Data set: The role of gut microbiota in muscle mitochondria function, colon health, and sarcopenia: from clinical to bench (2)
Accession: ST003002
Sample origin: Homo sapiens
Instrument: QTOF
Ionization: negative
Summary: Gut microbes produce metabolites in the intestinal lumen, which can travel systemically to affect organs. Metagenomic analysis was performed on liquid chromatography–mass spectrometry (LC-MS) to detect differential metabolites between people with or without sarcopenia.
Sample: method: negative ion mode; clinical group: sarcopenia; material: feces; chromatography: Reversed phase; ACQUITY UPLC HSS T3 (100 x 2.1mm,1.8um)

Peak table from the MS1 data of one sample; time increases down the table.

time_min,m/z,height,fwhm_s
6.49,441.286,3.2e2,4
6.50,509.217,7.7e2,4
6.50,210.999,2.9e2,7
6.51,329.232,1.1e3,3
6.52,178.834,6.2e2,61
6.52,406.267,3.0e2,2
6.52,243.790,2.6e2,3
6.53,483.251,7.9e2,4
6.53,509.346,3.1e2,7
6.54,411.183,4.3e2,3
6.55,143.108,1.7e3,27
6.56,386.135,5.4e2,5
6.56,363.941,4.0e2,34
6.57,253.827,2.5e2,4
6.58,197.118,6.6e2,4
6.58,441.284,4.0e2,6
6.58,173.013,3.5e2,22
6.59,490.264,5.4e2,9
6.59,110.984,3.1e2,6
6.59,465.284,2.9e2,4
6.59,515.302,2.7e2,3
6.60,795.452,4.6e2,3
6.60,254.622,3.5e2,5
6.60,316.134,3.0e2,12
6.61,470.273,8.7e2,4
6.63,484.301,1.1e3,3
6.63,510.252,3.8e2,8
6.63,311.222,3.6e2,3
6.63,485.220,3.4e2,4
6.63,417.321,1.0e3,24
6.63,59.015,8.9e2,25
6.63,555.310,3.7e2,4
6.63,258.818,3.7e2,3
6.64,217.850,3.6e2,15
6.64,101.003,3.2e2,5
6.65,531.222,7.0e2,3
6.65,119.947,4.1e2,20
6.65,491.207,3.3e2,6
6.66,554.202,4.7e2,7
6.66,220.845,4.0e2,28
6.67,192.958,8.6e2,26
6.67,201.025,5.6e2,27
6.67,389.269,5.4e2,6
6.68,520.326,5.9e2,2
6.68,194.956,4.4e2,23
6.68,387.967,3.7e2,2
6.68,225.025,1.4e3,3
6.68,500.321,7.6e2,2
6.68,506.310,5.1e2,2
6.69,255.159,6.4e2,7
6.69,275.035,6.3e2,2
6.69,199.902,3.3e2,15
6.70,329.232,5.4e2,4
6.70,449.325,4.7e2,4
6.71,298.145,4.6e2,2
6.71,441.284,3.5e2,4
6.71,364.937,2.8e2,9
6.72,243.160,6.4e2,3
6.72,567.297,4.3e2,9
6.73,258.819,3.1e2,6
6.73,110.984,3.1e2,13
6.74,200.137,3.3e2,3
6.74,418.324,2.5e2,2
6.75,222.952,1.3e3,28
6.76,211.946,9.8e2,23
6.76,259.191,8.5e2,4
6.76,279.613,3.8e2,12
6.76,166.865,3.6e2,4
6.76,153.869,3.0e2,5
6.76,243.790,2.7e2,8
6.77,227.165,5.9e2,21
6.78,213.150,1.2e3,11
6.78,463.305,5.7e2,3
6.78,245.895,1.3e3,20
6.78,256.821,3.0e2,9
6.78,217.850,3.0e2,3
6.79,197.905,8.8e2,24
6.79,492.331,8.2e2,3
6.80,210.949,8.2e2,22
6.80,389.268,7.8e2,3
6.80,421.128,4.6e2,3
6.81,198.907,5.9e2,22
6.81,520.908,3.0e2,18
6.82,195.933,8.2e2,26
6.82,399.219,3.7e2,4
6.83,668.399,7.2e2,3
6.83,393.276,5.3e2,29
6.83,225.926,1.6e3,31
6.83,141.017,8.4e2,26
6.83,554.202,5.7e2,3
6.83,449.289,4.8e2,5
6.83,556.218,4.1e2,4
6.83,257.175,3.8e2,11
6.84,511.271,7.7e2,6
6.85,329.232,9.7e2,2
6.85,551.303,8.0e2,6
6.86,183.139,7.2e2,3
6.86,425.199,5.7e2,7
6.86,506.258,3.5e2,2
6.87,465.238,1.4e3,6
6.87,489.281,7.2e2,2
6.87,467.234,5.2e2,4
6.87,493.314,3.4e2,8
6.88,441.240,1.5e3,4
6.88,405.263,1.4e3,4
6.88,532.144,7.3e2,5
6.88,572.115,6.1e2,4
6.88,534.140,5.1e2,5
6.88,369.173,4.0e2,4
6.88,552.305,3.2e2,5
6.88,609.434,3.0e2,2
6.88,529.282,2.7e2,4
6.88,493.259,8.3e2,5
6.88,521.272,6.4e2,4
6.88,522.325,4.2e2,2
6.88,797.554,4.0e2,3
6.88,161.914,3.7e2,3
6.89,505.247,7.4e2,4
6.89,82.954,6.3e2,32
6.89,115.921,6.3e2,4
6.89,555.125,5.6e2,5
6.89,589.189,3.9e2,4
6.89,480.276,3.5e2,2
6.89,539.245,3.4e2,4
6.89,497.291,3.0e2,6
6.90,406.266,4.0e2,4
6.90,503.267,3.4e2,5
6.90,555.234,3.1e2,3
6.90,528.281,3.1e2,2
6.90,511.325,2.9e2,3
6.91,527.228,9.4e2,5
6.91,556.121,6.0e2,5
6.91,916.506,5.3e2,3
6.91,571.120,5.1e2,4
6.91,571.292,4.6e2,5
6.91,573.194,4.6e2,4
6.91,901.508,4.2e2,4
6.91,821.551,3.4e2,4
6.91,465.286,2.6e2,5
6.92,311.185,1.0e3,3
6.92,479.300,6.6e2,4
6.92,571.216,4.4e2,5
6.92,135.895,3.7e2,8
6.92,521.345,2.7e2,3
6.93,187.134,7.7e2,4
6.93,487.272,4.7e2,6
6.93,335.186,4.2e2,3
6.93,466.242,3.3e2,4
6.93,476.261,4.7e2,3
6.93,141.128,2.8e2,4
6.96,501.297,5.5e2,3
6.96,920.551,4.6e2,2
6.96,533.285,3.6e2,2
6.96,506.261,3.1e2,2
6.97,528.316,5.2e2,3
6.97,554.202,4.9e2,6
6.97,223.840,3.6e2,5
6.97,155.144,7.9e2,9
6.98,198.907,4.5e2,6
6.98,193.816,4.1e2,13
6.98,368.189,3.8e2,10
6.99,143.107,1.6e3,3
6.99,141.017,6.9e2,8
6.99,192.958,6.4e2,6
6.99,194.928,5.1e2,7
6.99,216.169,4.8e2,8
6.99,201.025,4.5e2,6
7.00,259.816,8.7e2,8
7.00,417.321,8.5e2,7
7.00,210.949,5.1e2,8
7.00,173.013,3.5e2,5
7.01,101.002,3.3e2,5
7.01,270.973,3.0e2,3
7.01,119.947,2.5e2,6
7.02,533.358,5.9e2,3
7.02,211.946,4.9e2,7
7.02,283.060,6.8e2,3
7.02,195.932,6.2e2,5
7.02,405.262,4.7e2,3
7.02,495.368,4.3e2,4
7.02,201.834,4.1e2,7
7.02,171.139,4.0e2,7
7.02,222.830,3.5e2,7
7.02,405.239,3.2e2,5
7.03,955.968,4.3e2,229
7.03,520.909,3.2e2,11
7.04,257.176,1.3e3,4
7.04,983.990,3.7e2,180
7.05,607.455,5.3e2,5
7.06,511.234,7.9e2,5
7.06,315.253,7.3e2,3
7.06,555.222,5.5e2,5
7.06,450.247,5.1e2,4
7.06,197.962,3.7e2,3
7.07,349.214,8.4e2,3
7.07,376.234,6.4e2,3
7.07,884.516,6.0e2,4
7.07,529.865,2.7e2,5
7.07,799.570,1.3e3,4
7.07,531.298,1.2e3,11
7.07,843.631,1.1e3,3
7.07,515.302,9.7e2,4
7.07,489.214,6.1e2,2
7.07,172.883,5.5e2,42
7.07,467.299,5.3e2,22
7.07,539.245,4.5e2,6
7.07,410.230,4.3e2,5
7.07,559.328,3.9e2,2
7.08,841.617,1.1e3,2
7.08,573.194,7.4e2,5
7.08,449.325,5.6e2,6
7.08,161.914,5.3e2,5
7.08,512.322,4.4e2,4
7.09,556.120,1.0e3,5
7.09,432.259,5.5e2,6
7.09,485.303,5.3e2,3
7.09,509.310,4.1e2,4
7.09,575.190,3.8e2,4
7.09,514.290,3.4e2,8
7.10,449.243,1.6e3,5
7.10,512.235,3.1e2,4
7.11,521.347,2.6e2,5
7.12,487.271,1.1e3,6
7.12,473.287,8.7e2,3
7.12,487.318,7.8e2,8
7.12,327.217,4.7e2,2
7.12,552.248,2.7e2,2
7.13,511.362,7.9e2,3
7.13,514.337,7.2e2,8
7.13,471.322,7.0e2,2
7.14,495.367,8.2e2,3
7.14,511.325,4.4e2,11
7.14,201.149,3.1e2,3
7.15,448.305,8.2e2,3
7.15,317.149,4.9e2,11
7.15,529.282,3.8e2,3
7.16,450.268,7.0e2,4
7.16,393.277,4.8e2,18
7.16,423.251,3.8e2,16
7.16,689.229,2.9e2,3
7.17,1063.562,1.6e3,4
7.17,613.298,1.1e3,4
7.17,671.291,9.5e2,4
7.17,625.278,8.7e2,4
7.17,689.283,8.3e2,4
7.17,676.291,6.4e2,4
7.17,1061.547,6.2e2,4
7.17,691.242,6.1e2,4
7.17,621.290,3.9e2,3
7.17,623.306,3.4e2,3
7.17,674.277,3.4e2,3
7.17,293.175,1.7e3,4
7.17,356.170,8.4e2,3
7.17,545.312,6.6e2,4
7.17,692.253,5.1e2,4
7.17,448.255,3.9e2,3
7.18,153.868,1.3e3,8
7.18,687.275,5.0e2,3
7.18,621.324,4.5e2,2
7.18,684.321,4.2e2,2
7.18,287.139,3.4e2,3
7.18,768.860,3.1e2,15
7.18,161.914,2.8e2,2
7.19,155.865,1.0e3,9
7.19,493.314,4.9e2,19
7.19,269.248,3.9e2,21
7.21,267.123,7.7e2,3
7.21,224.826,3.3e2,2
7.22,157.123,1.6e3,18
7.22,399.220,1.6e3,5
7.23,257.175,4.1e2,2
7.23,547.257,4.0e2,3
7.23,550.232,3.5e2,3
7.24,573.177,3.3e2,3
7.24,193.816,3.0e2,4
7.25,474.245,1.6e3,4
7.25,449.288,9.4e2,4
7.25,520.362,7.7e2,4
7.25,447.227,7.4e2,3
7.25,554.106,4.9e2,4
7.25,201.834,3.7e2,17
7.26,485.256,8.7e2,4
7.26,571.178,6.4e2,4
7.26,509.217,4.3e2,3
7.26,197.962,3.1e2,9
7.26,509.309,3.0e2,4
7.27,537.229,4.3e2,3
7.28,297.167,3.8e2,3
7.28,482.286,3.5e2,2
7.28,470.229,3.1e2,3
7.29,169.160,8.0e2,8
7.29,311.222,6.3e2,4
7.29,641.305,4.7e2,2
7.29,251.142,3.4e2,3
7.29,452.308,2.6e2,4
7.30,407.279,1.6e3,4
7.30,417.321,6.7e2,19
7.30,495.330,6.0e2,33
7.30,300.141,5.2e2,8
7.30,470.275,4.4e2,2
7.31,363.941,4.3e2,29
7.31,955.967,4.1e2,222
7.31,770.862,2.8e2,8
7.32,364.938,4.2e2,7
7.32,340.031,2.4e2,2
7.32,221.842,1.3e3,23
7.32,504.367,3.6e2,2
7.32,270.973,3.3e2,5
7.33,213.149,1.5e3,48
7.33,192.958,6.1e2,19
7.33,239.165,5.3e2,2
7.33,499.916,3.2e2,12
7.33,199.902,2.9e2,3
7.33,101.002,2.7e2,4
7.34,259.816,7.5e2,24
7.34,191.858,2.9e2,10
7.35,225.926,1.4e3,17
7.35,554.345,1.2e3,3
7.35,194.927,5.6e2,13
7.36,198.907,4.6e2,14
7.37,313.237,8.8e2,3
7.37,449.199,4.1e2,4
7.37,538.351,1.6e3,3
7.37,421.235,5.3e2,3
7.37,551.303,3.3e2,7
7.38,779.544,1.3e3,2
7.38,448.253,1.2e3,5
7.38,452.264,9.7e2,3
7.38,201.025,4.7e2,19
7.38,485.256,4.1e2,3
7.38,447.228,4.0e2,2
7.39,449.289,1.6e3,3
7.39,552.107,1.2e3,3
7.39,550.109,1.0e3,4
7.39,193.815,3.2e2,13
7.39,189.860,2.9e2,4
7.40,541.317,3.7e2,4
7.41,482.285,1.6e3,3
7.41,465.320,1.4e3,4
7.42,447.310,4.4e2,4
7.42,402.230,7.5e2,3
7.42,528.315,4.0e2,5
7.43,451.215,1.2e3,14
7.43,529.198,6.9e2,11
7.43,554.321,3.4e2,6
7.43,483.239,2.7e2,2
7.44,569.208,8.7e2,5
7.44,981.440,4.9e2,5
7.44,937.566,4.1e2,3
7.45,572.183,9.4e2,12
7.45,241.181,4.9e2,17
7.45,591.190,4.4e2,17
7.45,545.167,2.8e2,3
7.46,531.196,3.6e2,6
7.47,395.188,1.4e3,4
7.47,506.347,7.1e2,3
7.47,573.190,6.1e2,8
7.47,424.246,4.3e2,2
7.47,556.119,3.8e2,2
7.47,552.123,1.2e3,2
7.48,487.270,3.8e2,2
7.48,191.858,3.2e2,3
7.48,495.223,3.2e2,7
7.49,145.865,4.6e2,46
7.49,493.315,3.5e2,8
7.49,141.868,3.4e2,5
7.50,218.876,9.2e2,55
7.50,172.884,5.5e2,66
7.50,137.892,4.4e2,16
7.50,132.900,4.3e2,18
7.50,553.207,3.5e2,2
7.51,489.193,1.1e3,3
7.51,550.109,9.6e2,4
7.51,170.887,9.1e2,45
7.51,571.173,8.7e2,7
7.51,241.793,7.8e2,56
7.51,509.208,4.3e2,3
7.51,537.228,3.5e2,3
7.51,189.861,3.1e2,5
7.52,216.880,1.2e3,66
7.52,447.226,6.2e2,3
7.52,485.255,5.5e2,4
7.52,287.223,4.9e2,3
7.52,364.938,3.2e2,32
7.52,279.767,2.6e2,4
7.52,178.834,4.5e2,5
7.52,277.770,4.3e2,6
7.52,211.000,2.4e2,4
7.54,454.279,8.9e2,3
7.54,424.245,6.7e2,3
7.55,554.121,1.3e3,3
7.55,473.286,6.4e2,3
7.56,552.124,1.4e3,2
7.56,476.261,1.1e3,3
7.56,516.148,4.2e2,2
7.56,518.146,4.0e2,2
7.56,539.245,3.5e2,3
7.56,97.932,3.3e2,3
7.57,511.272,9.8e2,5
7.57,846.491,5.7e2,3
